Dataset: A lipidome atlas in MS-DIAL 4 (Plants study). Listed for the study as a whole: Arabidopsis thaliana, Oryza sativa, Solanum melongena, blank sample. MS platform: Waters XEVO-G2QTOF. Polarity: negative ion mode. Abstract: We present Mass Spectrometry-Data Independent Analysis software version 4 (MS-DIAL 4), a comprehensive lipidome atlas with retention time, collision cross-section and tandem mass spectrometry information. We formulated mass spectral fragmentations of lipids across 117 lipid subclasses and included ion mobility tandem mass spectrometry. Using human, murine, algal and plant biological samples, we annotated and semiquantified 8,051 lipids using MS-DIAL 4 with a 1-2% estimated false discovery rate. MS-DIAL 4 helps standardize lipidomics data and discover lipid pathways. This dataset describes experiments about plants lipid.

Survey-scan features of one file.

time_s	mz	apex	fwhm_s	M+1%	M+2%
735	195.812	2.8e2	3	-	-
735	357.878	3.0e2	2	-	-
736	231.932	4.1e2	2	-	-
736	359.882	2.4e2	3	-	-
736	322.718	3.6e2	4	-	-
736	159.898	2.3e2	1	-	-
736	671.466	3.0e2	4	-	-
736	123.059	2.7e2	3	-	-
736	120.057	2.3e2	7	-	-
736	112.984	2.2e2	3	-	-
737	137.033	2.4e2	2	-	-
737	122.032	2.2e2	7	-	-
738	124.051	4.1e2	5	-	-
738	125.036	2.2e2	2	-	-
738	187.942	3.8e2	7	-	-
738	136.049	3.2e2	4	-	-
738	123.056	3.3e2	4	-	-
738	119.947	2.5e2	3	-	-
739	320.720	4.3e2	2	-	-
739	101.933	3.5e2	3	-	-
739	224.899	2.7e2	3	-	-
740	134.895	3.2e2	2	-	-
740	257.825	2.7e2	2	-	-
740	231.932	5.3e2	1	-	-
740	146.970	5.1e2	2	-	-
740	180.861	2.6e2	1	-	-
740	201.955	2.5e2	2	-	-
740	144.882	5.1e2	10	-	-
740	107.021	2.7e2	2	-	-
741	156.978	2.4e2	2	-	-
741	130.992	3.9e2	4	-	-
741	485.276	2.6e2	4	-	-
741	221.841	2.5e2	3	-	-
741	150.063	2.4e2	2	-	-
741	144.922	3.4e2	3	-	-
742	255.828	2.6e2	2	-	-
742	491.359	2.4e2	2	-	-
742	158.891	2.3e2	1	-	-
742	142.883	3.7e2	3	-	-
742	112.986	3.0e2	2	-	-
